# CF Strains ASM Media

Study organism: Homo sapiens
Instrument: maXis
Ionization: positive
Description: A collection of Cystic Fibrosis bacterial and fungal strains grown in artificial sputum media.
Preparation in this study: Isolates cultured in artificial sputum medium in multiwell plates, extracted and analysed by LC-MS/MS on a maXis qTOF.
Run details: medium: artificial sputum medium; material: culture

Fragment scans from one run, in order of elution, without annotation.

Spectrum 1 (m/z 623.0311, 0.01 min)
over 50%: 413.9800; 540.0053; 558.0145; 623.0291
15 to 50%: 182.9689; 268.9850; 270.0097; 289.9431; 364.9925; 373.9691; 393.9714; 415.9650; 455.9845; 476.0047; 476.8511; 477.9908; 541.0081; 559.0124

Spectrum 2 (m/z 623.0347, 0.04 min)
over 50%: 540.0068; 558.0173; 623.0316
15 to 50%: 115.0384; 267.9458; 289.9503; 310.9366; 331.9538; 382.9077; 391.9641; 393.9746; 415.9745; 455.9884; 475.9868; 477.9919; 478.9915; 541.0165
4 to 15%: 414.9679

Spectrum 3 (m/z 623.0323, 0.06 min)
over 50%: 623.0318
15 to 50%: 203.9940; 351.9580; 393.9686; 413.9868; 475.9865; 477.9914; 540.0036; 558.0142; 620.9863
4 to 15%: 208.9697; 271.9661; 291.9533; 311.9448; 410.9782; 414.9612; 415.9658; 418.9349

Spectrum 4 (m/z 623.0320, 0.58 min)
over 50%: 393.9616; 540.0086; 623.0275
15 to 50%: 125.9946; 175.1150; 182.0854; 227.0277; 287.9429; 306.0838; 415.1483; 433.9799; 455.9855; 457.9878; 475.9890; 477.9948; 494.0061; 537.4224; 541.0043

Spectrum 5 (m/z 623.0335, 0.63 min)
over 50%: 540.0017; 623.0333
15 to 50%: 136.0589; 185.9504; 248.9855; 269.9429; 270.9740; 306.0802; 393.9739; 415.9698; 433.9921; 455.9819; 458.0619; 461.2625; 476.0024; 477.9739; 478.0026; 478.9941

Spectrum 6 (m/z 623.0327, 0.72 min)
over 50%: 477.9856; 540.0054; 623.0256
15 to 50%: 108.0669; 136.0619; 174.0459; 184.9666; 204.0993; 235.0798; 314.7972; 393.9628; 397.6885; 415.9681; 455.9901; 475.9936; 519.9944; 541.0120; 558.0061

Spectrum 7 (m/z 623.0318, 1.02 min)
over 50%: 540.0071; 623.0376
15 to 50%: 168.0076; 190.9761; 265.0796; 290.0078; 331.9510; 351.9577; 353.9617; 382.1386; 413.9868; 415.9755; 416.9772; 455.9919; 457.9971; 475.9894; 477.9922; 558.0108

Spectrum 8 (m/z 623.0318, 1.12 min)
over 50%: 623.0334
15 to 50%: 188.0715; 204.1023; 248.9793; 304.1185; 351.9656; 373.0034; 411.9789; 415.9667; 455.9795; 457.9920; 470.2199; 476.1047; 477.9859; 478.9848; 540.0034; 558.0091
4 to 15%: 370.9179

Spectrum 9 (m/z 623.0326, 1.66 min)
over 50%: 540.0064; 623.0352
15 to 50%: 125.9924; 227.9874; 246.9260; 354.9554; 375.1335; 393.9698; 413.9795; 455.9853; 478.0892; 525.0386; 558.0104
4 to 15%: 230.8326; 248.9825; 291.9445; 309.9598; 477.9912

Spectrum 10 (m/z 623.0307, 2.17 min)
over 50%: 540.0104; 558.0165; 623.0367
15 to 50%: 99.9932; 269.9379; 289.9398; 291.9369; 311.9648; 331.9573; 373.9678; 381.0161; 386.3231; 393.9802; 395.9864; 416.0641; 455.9875; 456.9483; 477.9913

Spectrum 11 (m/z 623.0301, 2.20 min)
over 50%: 540.0065; 623.0292
15 to 50%: 125.9906; 186.9634; 288.9928; 289.9411; 290.9323; 380.4265; 393.9702; 395.9681; 413.9894; 435.9988; 477.9935; 500.1702; 541.0170; 558.0150; 558.0822; 571.7028

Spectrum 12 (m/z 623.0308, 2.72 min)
over 50%: 540.0065
15 to 50%: 115.0939; 125.9924; 136.0650; 147.1146; 150.0793; 152.0515; 210.9171; 331.9559; 333.9563; 393.9597; 415.9641; 420.1694; 431.3048; 471.7428; 477.9866; 567.2723; 623.0385

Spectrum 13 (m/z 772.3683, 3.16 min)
over 50%: 358.1966
15 to 50%: 70.0681; 109.0278; 143.1156; 172.0847; 183.1559; 211.1445; 254.1497; 284.1638; 286.1487; 352.1442; 359.1970; 360.2041; 397.1776; 415.1814; 669.8270; 755.3587; 772.3711

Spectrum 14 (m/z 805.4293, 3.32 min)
over 50%: 185.1659; 587.3016; 805.4296
15 to 50%: 213.1615; 219.1343; 328.1913; 375.1539; 429.2292; 460.2402; 478.2485; 486.2517; 488.2388; 557.2605; 569.2920; 575.2644; 656.3237; 657.3225; 788.4249

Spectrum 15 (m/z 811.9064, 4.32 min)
over 50%: 203.1028
15 to 50%: 120.0837; 303.1695
4 to 15%: 116.0834; 130.0633; 173.1242; 181.0996; 197.1258; 219.1367; 259.9918; 302.1774; 371.1554; 544.6677; 582.1639; 638.9382; 651.9727; 670.3112; 729.0303

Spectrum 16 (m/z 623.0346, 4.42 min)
over 50%: 477.9911; 558.0159; 623.0298
15 to 50%: 84.0858; 248.9827; 292.0187; 302.9414; 330.1806; 342.7171; 386.8667; 393.9710; 395.9669; 415.9738; 434.8669; 460.9858; 475.9974; 540.0075; 549.0471

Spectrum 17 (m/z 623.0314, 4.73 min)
over 50%: 475.9929; 477.9901; 540.0016; 623.0302
15 to 50%: 84.0471; 216.0898; 232.0934; 264.1297; 285.9525; 290.9289; 333.9444; 351.9649; 374.9752; 393.9793; 394.7250; 470.2970; 558.0157; 559.9992

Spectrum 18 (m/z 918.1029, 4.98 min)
over 50%: 86.1015; 165.0576; 182.0801; 281.1566; 360.1894; 363.1532; 388.1852; 478.1980; 486.2341; 530.2487; 531.7144; 543.3141; 585.2955; 644.4069; 658.0014; 677.2462; 798.5909; 909.2838

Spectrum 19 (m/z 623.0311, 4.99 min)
over 50%: 540.0058; 623.0281
15 to 50%: 166.0908; 179.2160; 187.1467; 215.1351; 216.1180; 237.9506; 247.9360; 281.1496; 292.1577; 296.1704; 333.9477; 428.8561; 475.9953; 477.9882; 539.2673; 558.0161

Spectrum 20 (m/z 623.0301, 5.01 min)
over 50%: 125.9939; 151.0072; 291.9368; 476.0018; 602.0236; 623.0323
15 to 50%: 110.0703; 129.1016; 219.1575; 294.2919; 372.0213; 393.9672; 424.9543; 455.9904; 539.9506; 540.0028; 540.9857; 558.0175

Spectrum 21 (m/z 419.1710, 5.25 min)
over 50%: 119.0507
15 to 50%: 91.0538; 93.0710
4 to 15%: 86.0979; 120.0535; 137.0720; 141.0782; 142.1095; 159.1033; 221.1071; 244.1076; 249.1585; 251.1203; 277.2076; 284.1242; 303.1700; 323.0835; 350.8312

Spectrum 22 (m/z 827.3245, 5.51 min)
over 50%: 425.1576
15 to 50%: 426.1627
4 to 15%: 101.0755; 159.0781; 171.0851; 201.0836; 215.1387; 236.0688; 320.2135; 340.1423; 357.2154; 391.1480; 425.0572; 425.2025; 444.2564; 493.9088; 655.6990; 683.0477

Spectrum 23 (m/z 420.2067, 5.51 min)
over 50%: 119.0495
15 to 50%: 119.0690
4 to 15%: 91.0602; 93.0748; 99.0434; 115.0365; 118.1054; 128.0694; 129.0566; 172.9831; 196.1754; 202.1072; 209.1514; 220.1680; 240.0528; 267.1043; 306.9054; 381.1989

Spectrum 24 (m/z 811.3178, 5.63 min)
over 50%: 425.1372
15 to 50%: 409.1629; 426.1411
4 to 15%: 410.1656; 427.1356

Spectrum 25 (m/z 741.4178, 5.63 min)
over 50%: 409.1616; 410.1680
15 to 50%: 355.2473
4 to 15%: 123.0424; 168.0435; 184.9857; 250.9751; 281.0996; 286.9959; 339.1057; 353.2259; 357.1175; 373.2494; 388.1861; 409.2317; 541.0322; 678.3640; 704.1863

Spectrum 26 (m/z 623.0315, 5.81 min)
over 50%: 477.9868; 540.0084; 623.0326
15 to 50%: 229.2827; 264.2690; 268.9250; 282.2797; 283.2747; 354.9380; 393.9742; 413.9750; 415.9734; 416.9807; 441.8708; 453.1884; 455.9779; 490.1382; 494.0097

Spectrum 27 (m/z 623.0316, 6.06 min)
over 50%: 289.9447; 413.9769; 415.9683; 477.9943; 517.1887; 540.0109; 558.0167; 560.1932; 623.0372
15 to 50%: 107.0507; 285.9497; 287.9464; 320.9893; 323.9020; 355.0920; 407.9303; 541.0086; 620.8046

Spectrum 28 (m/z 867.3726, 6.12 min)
over 50%: 453.1681
15 to 50%: 454.1703
4 to 15%: 437.1982; 455.1655

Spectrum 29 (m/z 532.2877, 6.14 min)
over 50%: 119.0881; 437.1945; 438.1983
15 to 50%: 93.0787; 115.0600; 133.0685; 135.0825; 438.2771; 439.2028
4 to 15%: 107.0899; 115.0216; 117.1096; 197.0731; 230.9537; 235.0651; 263.1265; 295.1523; 313.0933

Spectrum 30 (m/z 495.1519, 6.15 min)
over 50%: 437.1940
15 to 50%: 184.0741; 438.2008
4 to 15%: 109.1007; 119.0492; 124.9905; 147.1124; 229.1176; 232.1364; 252.9158; 258.2036; 259.1915; 270.8633; 328.2059; 414.6913; 438.3062; 439.1961; 440.1976

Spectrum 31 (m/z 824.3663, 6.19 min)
over 50%: 437.1927
15 to 50%: 438.1983
4 to 15%: 184.0758; 273.0365; 384.2281; 407.2346; 408.2636; 409.2921; 413.2915; 424.0904; 437.2745; 438.2476; 438.2934; 439.2386; 496.0137; 505.0996; 560.2025; 638.9034

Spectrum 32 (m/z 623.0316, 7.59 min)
over 50%: 540.0060; 558.0171; 623.0319
15 to 50%: 125.9920; 204.0854; 205.0179; 242.2877; 269.9357; 323.2609; 324.2589; 346.2514; 358.7384; 393.9924; 413.9684; 417.9681; 455.9801; 475.9950; 477.9883

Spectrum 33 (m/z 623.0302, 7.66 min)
over 50%: 475.9972; 540.0067; 623.0284
15 to 50%: 89.0592; 180.0447; 262.9071; 264.2754; 267.9429; 329.9507; 353.9577; 393.9887; 395.9745; 415.9678; 455.9893; 457.9857; 558.0255; 581.3010; 620.4426

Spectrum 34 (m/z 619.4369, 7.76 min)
over 50%: 619.4396
15 to 50%: 182.9715; 184.0777; 247.1571; 248.9698; 279.2462; 307.2289; 309.1342; 309.9736; 321.2359; 350.1259; 394.8438; 406.9348; 443.9709; 540.0120; 541.0137; 558.0115; 574.7676

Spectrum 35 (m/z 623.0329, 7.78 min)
over 50%: 413.9744; 623.0367
15 to 50%: 195.0133; 242.0805; 245.9494; 257.1599; 297.2321; 321.2422; 333.0018; 356.1454; 363.8772; 386.3312; 442.0176; 456.0017; 477.9896; 478.9672; 540.0005; 620.4566

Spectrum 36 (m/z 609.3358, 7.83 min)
over 50%: 609.3395
4 to 15%: 121.0723; 168.1799; 171.1159; 178.1476; 298.2400; 311.2626; 321.2337; 337.2129; 341.3033; 343.2207; 410.3179; 425.3883; 465.2369; 467.3601; 544.3889; 565.3511; 590.4903

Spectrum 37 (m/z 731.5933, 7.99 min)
over 50%: 184.0747
15 to 50%: 635.5973
4 to 15%: 140.0718; 185.0752; 231.0776; 274.0921; 300.1181; 381.2962; 447.2322; 559.5305; 576.5478; 591.5316; 591.5793; 591.6179; 592.5389; 592.6531; 668.4608; 669.4839

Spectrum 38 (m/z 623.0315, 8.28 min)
over 50%: 623.0331
15 to 50%: 125.0972; 143.0921; 203.1211; 226.0229; 309.9670; 329.9546; 361.2164; 400.3379; 426.1972; 449.3236; 456.0609; 478.0140; 535.2960; 540.0085; 565.1159; 606.8723; 621.2654

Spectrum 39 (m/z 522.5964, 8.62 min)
over 50%: 522.5979
15 to 50%: 383.3478
4 to 15%: 80.9465; 109.1048; 117.0923; 125.0216; 184.0759; 235.0925; 237.1145; 341.9557; 375.2300; 405.2969; 434.2827; 449.2099; 463.2848; 486.6772; 493.9927; 509.1150

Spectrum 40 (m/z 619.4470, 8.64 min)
over 50%: 117.0600; 117.0955; 204.1536; 291.2142; 323.2370; 604.5778
15 to 50%: 229.1115; 233.1803; 253.2762; 262.2019; 263.2587; 267.1173; 325.2128; 421.2380; 447.9721; 453.1027; 523.0141; 616.6514

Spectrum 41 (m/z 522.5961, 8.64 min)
over 50%: 522.5977
4 to 15%: 133.1005; 184.0696; 254.8255; 282.3009; 285.1234; 307.2990; 311.1335; 317.0767; 334.2182; 361.3373; 382.3329; 383.3441; 384.3571; 391.3839; 430.2366; 491.3101; 520.6029

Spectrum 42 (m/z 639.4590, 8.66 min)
over 50%: 581.2427; 637.3040
15 to 50%: 393.0882; 525.1776; 582.2433
4 to 15%: 134.0172; 173.1191; 233.1793; 244.1695; 264.2595; 273.1909; 339.2907; 346.1701; 356.2654; 501.3629; 580.5492; 582.2979; 637.2215

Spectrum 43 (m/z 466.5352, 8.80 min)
over 50%: 466.5321
15 to 50%: 132.1071; 184.0720; 271.1707
4 to 15%: 123.1174; 137.0952; 153.0908; 163.0107; 184.8966; 214.2532; 233.1155; 242.2831; 254.2008; 309.1311; 311.2899; 333.2812; 368.3447; 379.3033

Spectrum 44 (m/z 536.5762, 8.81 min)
over 50%: 536.5774
15 to 50%: 284.2952; 397.3688; 398.3719; 522.5229
4 to 15%: 87.0466; 117.0943; 184.0690; 191.1078; 256.2776; 282.2780; 285.2978; 299.3123; 337.1023; 350.3245; 366.3839; 439.4258; 518.3915

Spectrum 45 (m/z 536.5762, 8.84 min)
over 50%: 397.3661; 536.5757
15 to 50%: 144.0775; 366.3686; 398.3688
4 to 15%: 143.9349; 171.1499; 197.1732; 198.0590; 266.2859; 282.2750; 334.1851; 355.3615; 356.3777; 422.2785; 446.3701; 462.2836; 485.4364

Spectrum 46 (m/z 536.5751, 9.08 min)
over 50%: 536.5766
15 to 50%: 397.3725; 496.2930
4 to 15%: 65.9525; 95.0877; 184.1190; 201.1400; 267.2635; 279.2765; 281.1798; 282.2810; 283.2877; 284.2946; 419.1558; 432.3461; 488.0551; 490.9005; 498.3006

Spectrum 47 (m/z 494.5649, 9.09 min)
over 50%: 494.5641
up to 4%: 86.0960; 102.0892; 116.1198; 119.0903; 184.0704; 188.0343; 243.2836; 256.2680; 270.3131; 274.7108; 292.1611; 306.1326; 307.1176; 313.2125; 379.8957; 395.3459; 469.8538

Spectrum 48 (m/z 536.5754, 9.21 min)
over 50%: 536.5768
4 to 15%: 99.0633; 119.0883; 125.0974; 165.7992; 166.0963; 226.1905; 233.0975; 264.2731; 265.2624; 282.2882; 359.1720; 411.3183; 476.4181; 488.2093; 513.2007; 516.3533; 533.5057

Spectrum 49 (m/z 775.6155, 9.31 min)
over 50%: 184.0733
4 to 15%: 221.1158; 265.2751; 282.2875; 315.1893; 339.2922; 385.2848; 411.3581; 445.2204; 520.3579; 574.3632; 574.5567; 575.5802; 601.5121; 631.5538; 634.5697; 645.2703; 773.5681

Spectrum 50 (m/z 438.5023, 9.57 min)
over 50%: 438.5015
15 to 50%: 132.1039
4 to 15%: 86.0937; 88.0453; 124.1141; 125.0970; 133.1050; 157.0113; 159.1105; 229.1594; 245.2203; 265.2878; 287.2450; 310.2993; 381.1984; 399.2643; 403.3619; 436.4431

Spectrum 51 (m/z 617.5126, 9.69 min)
over 50%: 99.0929; 157.1247; 540.0091; 615.5779; 617.5114
15 to 50%: 117.0944; 132.1003; 157.0289; 180.1194; 204.0883; 215.1561; 227.1240; 286.3196; 303.3774; 391.9701; 484.4563; 587.3511; 598.4691

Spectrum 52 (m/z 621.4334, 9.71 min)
over 50%: 264.2686; 619.3678
15 to 50%: 99.0810; 117.0914; 196.1421; 221.1395; 233.1793; 252.2647; 310.2996; 313.2671; 315.1965; 350.9911; 405.7173; 433.2519; 437.2247; 574.8304; 619.4328; 619.4708

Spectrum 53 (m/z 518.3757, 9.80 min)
over 50%: 305.1292; 361.1932; 417.2552
15 to 50%: 249.0693; 270.3170; 362.1972; 418.2582; 473.3132; 515.3524
4 to 15%: 145.1155; 171.1500; 306.1331; 332.0520; 363.2008; 389.1767; 419.2695; 477.4419; 483.4765

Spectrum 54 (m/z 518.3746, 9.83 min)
over 50%: 305.1300; 361.1913; 362.1910; 417.2546
15 to 50%: 101.0595; 126.0796; 151.1540; 187.1469; 231.1409; 239.2435; 242.3033; 249.0652; 347.1937; 418.2532; 469.3028; 477.3727; 515.6213; 516.4025

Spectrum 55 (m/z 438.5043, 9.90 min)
over 50%: 438.5056
4 to 15%: 85.1049; 111.0633; 149.0258; 153.0271; 180.0049; 214.2498; 255.2354; 270.3193; 311.3208; 317.1586; 337.2746; 381.1916; 391.3136; 392.3052; 393.3926; 422.4511; 436.3839

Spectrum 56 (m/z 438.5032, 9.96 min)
over 50%: 438.5042
4 to 15%: 107.0898; 121.1053; 130.0702; 136.1194; 158.9928; 165.0806; 171.1110; 174.1432; 186.2207; 187.0843; 214.2531; 245.1084; 283.3170; 286.3060; 302.2013; 327.3131; 340.3108

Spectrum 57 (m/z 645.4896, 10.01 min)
over 50%: 645.4905
15 to 50%: 264.2659
4 to 15%: 87.0429; 97.1044; 115.9635; 117.0965; 123.1218; 149.1347; 213.0938; 215.1706; 266.2814; 282.2774; 297.8801; 319.2359; 504.3939; 592.3669; 604.4162; 643.6061

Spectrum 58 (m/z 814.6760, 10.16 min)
over 50%: 184.0744
15 to 50%: 264.2693
4 to 15%: 117.0938; 146.9827; 175.1337; 200.1153; 215.1418; 233.1747; 244.1682; 252.2673; 265.2722; 616.6002; 616.6570; 617.5996; 618.6119; 634.6198; 812.5201; 812.6107

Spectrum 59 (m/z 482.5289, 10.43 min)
over 50%: 480.5486
15 to 50%: 254.2863; 464.5220; 482.5273
4 to 15%: 98.9285; 110.0597; 181.9457; 216.1453; 230.2497; 251.1606; 258.2412; 268.3006; 284.2843; 315.0017; 368.1700; 382.4021; 398.2874; 478.4493

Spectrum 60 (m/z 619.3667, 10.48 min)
over 50%: 540.0056; 619.3621
15 to 50%: 84.0916; 113.1380; 137.1019; 195.1045; 250.2540; 252.3148; 298.2844; 336.2592; 337.2294; 455.9792; 512.7982; 524.7872; 558.0084; 616.4583; 616.5692; 617.5104

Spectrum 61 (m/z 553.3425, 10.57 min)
over 50%: 497.2820; 550.6248
15 to 50%: 400.8713; 441.2181; 551.6343
4 to 15%: 85.0351; 133.0915; 144.1356; 148.8899; 171.0410; 227.1242; 252.9570; 283.3006; 296.2961; 382.1584; 442.2223; 493.5382; 498.2834

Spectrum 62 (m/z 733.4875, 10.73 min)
over 50%: 184.0750
15 to 50%: 157.0937; 157.1207; 177.1200; 185.0818; 186.1313; 238.7672; 264.1776; 397.2654; 488.3274; 616.5024; 619.5245
4 to 15%: 80.9483; 214.1252; 326.3070; 561.4313; 589.5110; 731.5665

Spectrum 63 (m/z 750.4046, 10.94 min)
over 50%: 709.3735; 711.3751
15 to 50%: 184.0721; 605.5488; 606.5475; 709.4443; 710.3839; 748.5967; 748.6418
4 to 15%: 122.0716; 157.1181; 175.1436; 203.1346; 216.9260; 265.2516; 368.9864; 712.3807; 719.7304

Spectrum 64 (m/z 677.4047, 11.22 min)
over 50%: 677.4066
15 to 50%: 187.1435; 369.3414; 394.3533; 616.5827; 617.5068; 618.3831; 631.4319; 675.5211
4 to 15%: 165.0903; 281.1288; 291.9055; 319.2633; 418.3367; 607.3937; 616.4913; 616.5534; 674.4969

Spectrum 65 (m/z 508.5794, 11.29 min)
over 50%: 508.5794
4 to 15%: 66.0994; 109.1027; 226.2589; 240.2672; 242.2807; 254.2844; 256.2618; 257.3002; 268.3047; 284.2974; 287.1773; 306.0005; 366.3714; 469.3829; 490.5084; 505.5249; 506.7001

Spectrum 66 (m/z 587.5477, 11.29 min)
over 50%: 587.5470
4 to 15%: 115.0812; 133.9757; 176.0671; 185.0831; 209.1887; 288.1691; 320.3058; 337.0294; 347.3286; 423.2696; 425.3972; 445.4259; 482.4107; 523.4777; 543.3559; 565.3803; 584.6131

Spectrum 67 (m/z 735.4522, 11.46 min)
over 50%: 184.0763
15 to 50%: 120.9663; 132.0411; 164.0087; 425.2341; 499.2829; 575.5112; 592.5487; 597.4815; 731.5570; 735.4561
4 to 15%: 165.1294; 269.2467; 491.8487; 528.0458; 598.4865; 668.5797; 695.4639

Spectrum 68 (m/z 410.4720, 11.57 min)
over 50%: 410.4728
4 to 15%: 101.0695; 176.0655; 187.0598; 198.8628; 199.0310; 230.8598; 240.2713; 242.2814; 256.2721; 273.3255; 314.3357; 393.7783; 408.0626; 408.3839

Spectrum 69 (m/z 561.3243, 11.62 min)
over 50%: 561.3203
15 to 50%: 284.2962; 559.3835; 559.5158
4 to 15%: 182.9605; 208.8978; 258.1036; 263.2450; 264.0454; 280.2630; 282.2821; 310.3119; 311.3219; 441.2852; 515.3095; 517.3091; 545.5597; 552.4041

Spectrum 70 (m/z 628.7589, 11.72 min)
over 50%: 586.4388
15 to 50%: 117.0943; 134.0930; 183.1464; 186.1252; 244.1724; 287.1709; 314.2106; 331.2206; 359.2014; 458.3047; 462.3435; 587.4354
4 to 15%: 157.0985; 200.9510; 203.1294; 298.0240; 530.3762

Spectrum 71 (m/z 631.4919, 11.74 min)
over 50%: 474.3124; 530.3759; 631.4836
15 to 50%: 418.2459; 475.3148; 531.3730; 532.3696; 586.4379; 587.4396
4 to 15%: 100.0748; 151.0783; 228.9642; 306.3103; 371.1674; 377.2737; 419.2492; 448.2878; 463.0882

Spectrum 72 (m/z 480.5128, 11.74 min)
over 50%: 80.0797; 84.9746; 108.9617; 162.0529; 216.9239; 227.1960; 234.9371; 237.1758; 256.2779; 257.1250; 307.1458; 309.8657; 310.1457; 345.1023; 436.3939; 471.6873; 478.3810; 478.5027

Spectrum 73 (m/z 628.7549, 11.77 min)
over 50%: 586.4370
15 to 50%: 474.3095; 530.3746; 587.4431; 591.4998
4 to 15%: 144.0852; 186.1256; 205.7583; 279.2428; 314.2756; 371.2418; 523.3361; 583.4065; 586.5315; 588.4489; 611.5767; 625.4045; 626.6719

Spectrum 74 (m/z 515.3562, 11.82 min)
over 50%: 515.3546
15 to 50%: 283.2650; 412.2388; 512.5115
4 to 15%: 107.9682; 215.7841; 240.9629; 257.2615; 260.1178; 290.7946; 327.4041; 363.8025; 381.7979; 426.7913; 466.5350; 471.3605; 496.3652; 513.4387
